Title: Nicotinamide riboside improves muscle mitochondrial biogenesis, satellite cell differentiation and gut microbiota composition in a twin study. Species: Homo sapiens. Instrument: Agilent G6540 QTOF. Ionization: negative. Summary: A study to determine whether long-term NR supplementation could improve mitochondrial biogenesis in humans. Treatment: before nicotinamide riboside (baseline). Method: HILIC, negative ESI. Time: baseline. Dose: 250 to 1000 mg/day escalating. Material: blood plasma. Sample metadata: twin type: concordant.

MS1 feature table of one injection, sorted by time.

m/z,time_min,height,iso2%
468.994,5.44,9.7e2,-
494.979,5.44,9.3e2,-
332.995,5.44,9.0e2,-
200.998,5.44,8.4e2,-
421.000,5.44,8.4e2,-
566.997,5.44,8.2e2,-
647.009,5.44,8.0e2,-
131.034,5.45,1.0e3,-
304.989,5.45,9.7e2,-
102.956,5.45,8.9e2,-
331.000,5.45,8.6e2,-
602.992,5.45,8.6e2,-
729.009,5.45,8.3e2,-
691.002,5.45,8.3e2,-
528.998,5.45,8.1e2,-
356.996,5.46,1.3e3,-
318.990,5.46,1.1e3,-
580.995,5.46,1.1e3,-
406.996,5.46,9.2e2,-
444.983,5.46,8.3e2,-
436.996,5.46,8.1e2,-
372.996,5.47,8.5e2,-
547.007,5.48,9.8e2,-
300.993,5.48,9.1e2,-
440.992,5.50,1.1e3,-
565.003,5.50,9.3e2,-
510.999,5.50,9.0e2,-
414.998,5.50,8.9e2,-
314.991,5.50,8.6e2,-
543.008,5.51,1.2e3,-
462.996,5.51,8.0e2,-
259.982,5.52,1.1e3,-
208.985,5.52,8.1e2,-
344.981,5.53,1.2e3,-
406.989,5.53,8.1e2,-
555.002,5.57,8.2e2,-
322.992,5.58,8.6e2,-
523.002,5.58,8.3e2,-
332.998,5.58,8.2e2,-
294.990,5.59,8.4e2,-
763.007,5.59,8.3e2,-
456.993,5.59,8.2e2,-
452.922,5.63,1.1e3,-
225.062,5.63,8.5e2,-
226.995,5.64,1.1e3,-
359.000,5.64,9.1e2,-
451.002,5.64,8.8e2,-
444.988,5.64,8.4e2,-
388.994,5.65,8.2e2,-
586.999,5.66,9.0e2,-
218.989,5.67,1.2e3,-
368.995,5.67,1.0e3,-
392.990,5.67,9.1e2,-
596.997,5.67,8.6e2,-
250.996,5.68,9.2e2,-
599.004,5.68,8.7e2,-
488.999,5.68,8.5e2,-
746.999,5.68,8.4e2,-
728.999,5.69,8.6e2,-
180.989,5.69,8.6e2,-
701.007,5.69,8.5e2,-
568.996,5.70,9.5e2,-
304.987,5.70,8.5e2,-
450.995,5.70,8.2e2,-
338.993,5.71,9.7e2,-
578.998,5.71,8.2e2,-
626.997,5.71,8.1e2,-
386.996,5.73,8.6e2,-
300.993,5.74,1.2e3,-
296.996,5.74,9.6e2,-
376.987,5.74,8.2e2,-
554.998,5.75,1.1e3,-
478.994,5.75,9.3e2,-
498.996,5.75,8.0e2,-
422.997,5.76,1.1e3,-
366.996,5.76,9.2e2,-
540.998,5.76,8.6e2,-
268.987,5.78,1.2e3,-
743.001,5.78,9.6e2,-
580.994,5.78,9.0e2,-
394.985,5.78,8.9e2,-
523.005,5.78,8.7e2,-
423.002,5.78,8.6e2,-
562.997,5.79,1.3e3,-
522.997,5.79,1.0e3,-
452.998,5.79,9.9e2,-
582.993,5.79,9.6e2,-
553.000,5.79,9.5e2,-
602.999,5.79,9.3e2,-
499.001,5.79,8.4e2,-
373.002,5.79,8.4e2,-
588.998,5.79,8.3e2,-
390.996,5.79,8.2e2,-
352.988,5.79,8.2e2,-
315.042,5.80,1.2e3,-
518.999,5.80,1.1e3,-
334.996,5.80,1.1e3,-
400.998,5.80,1.0e3,-
598.996,5.80,1.0e3,-
354.994,5.80,1.0e3,-
567.004,5.80,1.0e3,-
622.997,5.80,9.8e2,-
600.999,5.80,9.7e2,-
544.994,5.80,9.5e2,-
304.993,5.80,9.4e2,-
492.996,5.80,9.3e2,-
476.998,5.80,9.0e2,-
715.009,5.80,8.7e2,-
632.998,5.80,8.7e2,-
466.996,5.80,8.4e2,-
530.994,5.80,8.1e2,-
556.995,5.80,8.0e2,-
485.001,5.81,1.1e3,-
516.999,5.81,9.8e2,-
406.994,5.81,9.8e2,-
318.990,5.81,9.6e2,-
424.994,5.81,9.5e2,-
436.994,5.81,9.2e2,-
637.006,5.81,8.9e2,-
380.992,5.81,8.9e2,-
604.999,5.81,8.2e2,-
569.005,5.81,8.1e2,-
484.994,5.83,8.2e2,-
432.995,5.85,1.2e3,-
384.993,5.85,9.7e2,-
614.999,5.85,8.8e2,-
468.993,5.85,8.2e2,-
536.996,5.85,8.0e2,-
366.990,5.86,1.0e3,-
683.002,5.86,8.6e2,-
748.999,5.86,8.5e2,-
708.998,5.86,8.4e2,-
540.991,5.86,8.3e2,-
368.990,5.87,9.9e2,-
504.996,5.88,9.5e2,-
454.997,5.88,9.1e2,-
365.004,5.88,8.4e2,-
635.002,5.88,8.1e2,-
513.000,5.90,8.7e2,-
350.991,5.91,1.2e3,-
394.987,5.91,9.5e2,-
324.995,5.92,1.1e3,-
630.998,5.92,8.9e2,-
342.990,5.92,8.6e2,-
662.999,5.92,8.2e2,-
452.991,5.93,9.9e2,-
316.993,5.93,8.2e2,-
186.038,5.94,1.1e3,-
572.995,5.94,1.1e3,-
526.996,5.94,8.4e2,-
555.006,5.94,8.0e2,-
341.001,5.95,1.2e3,-
521.003,5.95,1.0e3,-
585.000,5.95,9.8e2,-
602.998,5.95,8.3e2,-
480.994,5.96,8.5e2,-
690.996,5.96,8.1e2,-
552.993,5.96,8.0e2,-
268.987,5.98,1.2e3,-
636.996,5.98,8.7e2,-
292.990,5.98,8.2e2,-
391.000,5.99,1.1e3,-
568.999,5.99,9.6e2,-
346.993,5.99,8.6e2,-
348.993,6.00,1.1e3,-
648.999,6.00,1.1e3,-
581.003,6.00,9.3e2,-
537.003,6.00,8.5e2,-
456.999,6.00,8.4e2,-
392.993,6.00,8.3e2,-
242.988,6.01,9.1e2,-
458.987,6.01,8.0e2,-
426.990,6.02,9.7e2,-
626.991,6.02,8.8e2,-
620.998,6.02,8.6e2,-
560.998,6.02,8.4e2,-
274.993,6.03,9.2e2,-
248.961,6.03,9.1e2,-
550.999,6.03,8.4e2,-
523.000,6.04,1.1e3,-
350.994,6.04,1.0e3,-
532.997,6.04,9.0e2,-
420.999,6.04,8.4e2,-
669.001,6.04,8.2e2,-
524.996,6.04,8.2e2,-
338.996,6.05,9.7e2,-
352.989,6.05,9.4e2,-
464.999,6.05,9.2e2,-
453.002,6.05,9.0e2,-
416.997,6.06,1.1e3,-
226.995,6.06,1.0e3,-
513.002,6.06,1.0e3,-
230.989,6.06,9.0e2,-
259.000,6.06,8.7e2,-
256.989,6.06,8.6e2,-
450.994,6.07,1.0e3,-
344.983,6.07,9.7e2,-
192.990,6.07,9.3e2,-
402.997,6.07,9.1e2,-
548.998,6.07,8.7e2,-
534.998,6.07,8.6e2,-
440.991,6.08,1.1e3,-
750.994,6.08,9.7e2,-
362.994,6.08,8.5e2,-
466.999,6.08,8.1e2,-
695.001,6.08,8.1e2,-
586.997,6.09,8.9e2,-
396.994,6.10,1.1e3,-
341.000,6.10,9.8e2,-
438.992,6.10,9.6e2,-
659.001,6.10,9.0e2,-
470.994,6.10,8.8e2,-
314.992,6.11,9.2e2,-
734.998,6.11,8.1e2,-
342.985,6.12,1.3e3,-
500.996,6.12,9.6e2,-
562.997,6.12,9.3e2,-
384.990,6.12,8.9e2,-
486.996,6.13,9.9e2,-
697.005,6.13,9.5e2,-
458.994,6.13,9.3e2,-
564.998,6.13,8.1e2,-
373.000,6.13,8.0e2,-
462.996,6.14,8.7e2,-
450.999,6.14,8.0e2,-
240.991,6.15,8.4e2,-
530.995,6.15,8.0e2,-
634.993,6.16,9.1e2,-
516.997,6.16,8.1e2,-
356.995,6.17,1.1e3,-
268.988,6.17,9.9e2,-
458.990,6.17,9.2e2,-
226.994,6.17,8.1e2,-
577.003,6.17,8.0e2,-
342.991,6.18,9.1e2,-
324.994,6.19,1.1e3,-
717.002,6.19,8.2e2,-
502.996,6.20,8.7e2,-
691.013,6.20,8.3e2,-
619.001,6.21,8.4e2,-
294.984,6.22,1.2e3,-
376.989,6.22,1.1e3,-
472.997,6.22,1.1e3,-
372.992,6.22,8.5e2,-
298.995,6.23,8.4e2,-
350.990,6.24,1.0e3,-
570.992,6.24,9.0e2,-
458.997,6.24,8.7e2,-
608.999,6.24,8.6e2,-
406.997,6.24,8.0e2,-
434.995,6.26,1.0e3,-
612.998,6.26,9.6e2,-
400.994,6.26,9.1e2,-
542.998,6.26,9.1e2,-
492.998,6.26,8.9e2,-
392.991,6.26,8.7e2,-
418.989,6.26,8.7e2,-
376.991,6.27,1.1e3,-
482.999,6.27,1.0e3,-
368.989,6.27,8.8e2,-
506.990,6.27,8.1e2,-
322.997,6.27,8.0e2,-
507.002,6.28,9.0e2,-
314.989,6.28,8.9e2,-
516.993,6.28,8.6e2,-
508.994,6.28,8.4e2,-
292.989,6.28,8.1e2,-
504.997,6.29,8.8e2,-
344.985,6.30,1.1e3,-
396.991,6.30,1.0e3,-
456.998,6.30,8.3e2,-
672.999,6.30,8.1e2,-
705.003,6.30,8.1e2,-
455.001,6.32,9.5e2,-
692.999,6.32,8.5e2,-
458.991,6.32,8.4e2,-
665.000,6.32,8.4e2,-
490.997,6.33,1.1e3,-
597.002,6.33,8.2e2,-
384.995,6.34,8.6e2,-
817.009,6.34,8.1e2,-
420.995,6.35,1.0e3,-
366.995,6.35,8.7e2,-
551.000,6.35,8.7e2,-
460.998,6.35,8.4e2,-
488.994,6.36,9.1e2,-
630.995,6.36,8.7e2,-
468.995,6.36,8.7e2,-
388.994,6.37,9.7e2,-
372.998,6.37,8.4e2,-
465.001,6.37,8.1e2,-
711.989,6.38,1.0e3,-
423.002,6.38,9.4e2,-
302.989,6.38,8.4e2,-
346.995,6.39,1.1e3,-
529.004,6.40,9.0e2,-
1405.013,6.40,8.9e2,-
364.991,6.40,8.9e2,-
484.999,6.40,8.3e2,-
1382.024,6.41,1.1e3,-
604.997,6.41,9.0e2,-
731.009,6.41,8.5e2,-
226.994,6.42,9.0e2,-
594.998,6.42,8.4e2,-
1058.000,6.43,1.0e3,-
499.001,6.43,1.0e3,-
563.005,6.43,8.9e2,-
322.993,6.43,8.5e2,-
300.005,6.43,8.1e2,-
410.989,6.43,8.1e2,-
547.001,6.44,9.8e2,-
374.988,6.44,9.4e2,-
1039.020,6.44,9.4e2,-
434.997,6.44,8.5e2,-
400.990,6.44,8.4e2,-
252.993,6.44,8.3e2,-
360.991,6.44,8.2e2,-
300.998,6.45,1.1e3,-
707.014,6.45,8.8e2,-
390.998,6.46,1.2e3,-
402.995,6.46,8.3e2,-
475.002,6.47,9.6e2,-
552.997,6.47,8.1e2,-
600.994,6.48,8.8e2,-
564.997,6.48,8.2e2,-
582.990,6.48,8.1e2,-
314.991,6.49,1.2e3,-
302.992,6.49,9.2e2,-
532.998,6.49,9.1e2,-
452.991,6.49,8.4e2,-
753.010,6.49,8.0e2,-
514.037,6.50,1.2e3,-
734.984,6.50,1.2e3,-
432.997,6.50,1.1e3,-
522.998,6.50,1.1e3,-
416.996,6.50,9.5e2,-
710.995,6.50,9.4e2,-
376.995,6.50,9.0e2,-
480.995,6.50,8.9e2,-
392.989,6.50,8.7e2,-
1060.007,6.50,8.5e2,-
396.991,6.50,8.5e2,-
415.000,6.50,8.4e2,-
751.001,6.50,8.4e2,-
654.993,6.50,8.3e2,-
291.081,6.51,1.2e3,-
418.996,6.51,1.1e3,-
456.995,6.51,1.0e3,-
529.005,6.51,1.0e3,-
444.992,6.51,9.0e2,-
630.998,6.51,8.9e2,-
382.996,6.51,8.9e2,-
315.041,6.51,8.8e2,-
466.993,6.51,8.7e2,-
598.997,6.51,8.7e2,-
1080.988,6.51,8.5e2,-
531.005,6.51,8.4e2,-
268.987,6.52,1.2e3,-
334.996,6.52,1.0e3,-
423.000,6.52,1.0e3,-
218.988,6.52,9.9e2,-
352.992,6.52,9.8e2,-
551.004,6.52,9.5e2,-
360.997,6.52,9.4e2,-
540.995,6.52,8.9e2,-
442.997,6.52,8.8e2,-
455.001,6.52,8.7e2,-
519.007,6.52,8.3e2,-
605.004,6.53,9.6e2,-
699.008,6.53,8.1e2,-
555.000,6.54,8.4e2,-
494.994,6.54,8.1e2,-
449.001,6.55,9.3e2,-
711.005,6.55,9.0e2,-
426.993,6.55,8.4e2,-
350.991,6.56,1.0e3,-
318.989,6.56,8.4e2,-
693.001,6.56,8.3e2,-
430.997,6.57,8.7e2,-
376.990,6.58,1.1e3,-
368.986,6.59,1.0e3,-
548.997,6.59,8.9e2,-
400.999,6.59,8.4e2,-
384.992,6.59,8.4e2,-
341.000,6.59,8.3e2,-
470.994,6.59,8.2e2,-
602.994,6.60,8.3e2,-
456.990,6.61,8.7e2,-
643.003,6.62,9.3e2,-
426.987,6.62,8.8e2,-
258.999,6.62,8.4e2,-
439.004,6.62,8.0e2,-
354.994,6.63,1.1e3,-
724.995,6.63,8.2e2,-
400.989,6.64,9.9e2,-
584.997,6.65,8.7e2,-
482.992,6.65,8.6e2,-
671.008,6.65,8.5e2,-
502.994,6.66,9.4e2,-
570.994,6.66,8.7e2,-
